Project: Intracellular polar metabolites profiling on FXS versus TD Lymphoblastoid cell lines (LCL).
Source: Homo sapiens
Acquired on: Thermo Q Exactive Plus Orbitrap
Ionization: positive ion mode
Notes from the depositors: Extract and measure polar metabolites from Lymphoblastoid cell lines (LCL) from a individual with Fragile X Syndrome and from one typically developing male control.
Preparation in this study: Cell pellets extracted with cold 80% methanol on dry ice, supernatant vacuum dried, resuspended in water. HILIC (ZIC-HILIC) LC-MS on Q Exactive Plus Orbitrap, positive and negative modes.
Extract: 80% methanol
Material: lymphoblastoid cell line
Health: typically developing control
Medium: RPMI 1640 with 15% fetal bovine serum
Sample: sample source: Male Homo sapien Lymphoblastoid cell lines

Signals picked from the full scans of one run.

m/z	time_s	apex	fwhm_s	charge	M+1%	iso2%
118.065	122	6.6e5	13	-	-	-
265.180	122	5.1e5	14	-	-	-
344.207	122	4.5e5	11	-	-	-
446.275	123	1.3e6	10	1	22	-
474.306	123	9.5e5	9	1	21	-
315.253	123	8.7e5	10	1	17	-
747.573	123	7.3e5	23	-	-	-
243.183	123	6.4e5	10	2	41	-
269.211	123	6.3e5	10	-	-	-
219.138	123	6.2e5	13	-	-	-
411.237	123	5.6e5	10	-	-	-
734.569	125	4.0e6	29	1	43	12
788.615	125	1.8e6	33	1	61	14
298.186	125	6.3e5	10	-	-	-
718.538	125	5.4e5	19	-	-	-
403.175	125	4.9e5	11	1	35	-
703.575	126	4.8e6	19	1	42	21
228.196	126	2.6e6	23	-	-	-
328.233	126	2.4e6	9	1	18	-
269.138	126	1.1e6	9	1	19	-
254.160	126	8.3e5	9	-	-	-
283.118	126	7.0e5	13	-	-	-
255.159	126	6.5e5	9	-	-	-
123.081	126	6.4e5	20	-	-	-
448.233	126	5.3e5	11	-	-	-
420.201	126	4.9e5	13	-	-	-
316.212	126	4.9e5	11	-	-	-
240.180	128	3.3e8	7	1	11	1
284.207	128	1.7e8	7	1	13	1
223.154	128	5.5e7	7	1	10	1
103.076	128	1.4e7	9	1	5	-
267.180	128	1.3e7	9	1	12	2
268.212	128	1.2e7	6	1	11	-
147.102	128	5.8e6	9	1	9	-
312.238	128	2.0e6	7	-	-	-
331.205	128	1.8e6	10	1	26	-
241.178	128	1.1e6	7	-	-	-
301.097	128	1.0e6	10	1	26	-
241.165	128	7.6e5	7	-	-	-
191.128	128	5.7e5	10	-	-	-
